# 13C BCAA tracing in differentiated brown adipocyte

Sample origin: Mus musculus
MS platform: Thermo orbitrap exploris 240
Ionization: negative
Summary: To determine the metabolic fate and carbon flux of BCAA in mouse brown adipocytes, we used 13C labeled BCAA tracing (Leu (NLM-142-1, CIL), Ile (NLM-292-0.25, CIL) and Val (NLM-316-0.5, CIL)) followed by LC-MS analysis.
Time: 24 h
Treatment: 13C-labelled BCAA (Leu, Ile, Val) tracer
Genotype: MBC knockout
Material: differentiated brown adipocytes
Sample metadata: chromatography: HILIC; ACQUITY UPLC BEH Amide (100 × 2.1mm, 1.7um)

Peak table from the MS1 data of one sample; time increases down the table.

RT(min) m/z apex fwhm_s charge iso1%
1.83 138.0561 6.5e4 14 - -
1.85 248.0542 7.5e4 10 - -
1.86 179.0350 4.0e5 4 - -
1.86 278.1247 1.6e5 14 - -
1.86 306.1561 1.1e5 14 - -
1.86 149.0608 1.0e5 11 - -
1.86 431.0418 9.0e4 12 - -
1.87 119.9471 4.1e5 15 - -
1.87 217.0030 2.4e5 20 - -
1.87 211.0362 1.1e5 17 - -
1.89 298.0782 7.8e4 19 - -
1.90 247.0588 8.2e4 12 - -
1.90 203.0326 7.0e4 13 - -
1.91 143.9915 3.5e5 14 - -
1.91 223.0202 2.1e5 45 - -
1.91 365.0658 1.2e5 7 - -
1.93 156.9908 4.0e5 48 - -
1.94 270.0832 3.1e5 8 - -
1.94 359.0776 2.1e5 9 - -
1.94 264.0127 9.1e4 5 - -
1.94 240.0363 7.0e4 17 - -
1.96 134.0472 3.1e5 8 - -
1.96 116.9725 2.8e5 11 - -
1.96 236.9930 9.4e4 12 - -
1.97 243.0642 1.0e6 5 1 6
1.97 213.0174 6.4e5 7 - -
1.97 332.0593 3.9e5 5 - -
1.97 215.0144 2.4e5 8 - -
1.97 169.0274 2.4e5 5 - -
1.97 257.0799 1.6e5 6 - -
1.97 334.0562 1.4e5 6 - -
1.97 213.0536 1.2e5 6 - -
1.97 285.0749 1.1e5 6 - -
1.97 226.0126 1.1e5 6 - -
1.97 118.9696 9.9e4 10 - -
1.97 235.9738 9.3e4 32 - -
1.97 171.0244 8.2e4 4 - -
1.97 208.9346 8.0e4 3 - -
1.98 183.1027 7.7e5 3 - -
1.98 171.1027 4.6e5 19 - -
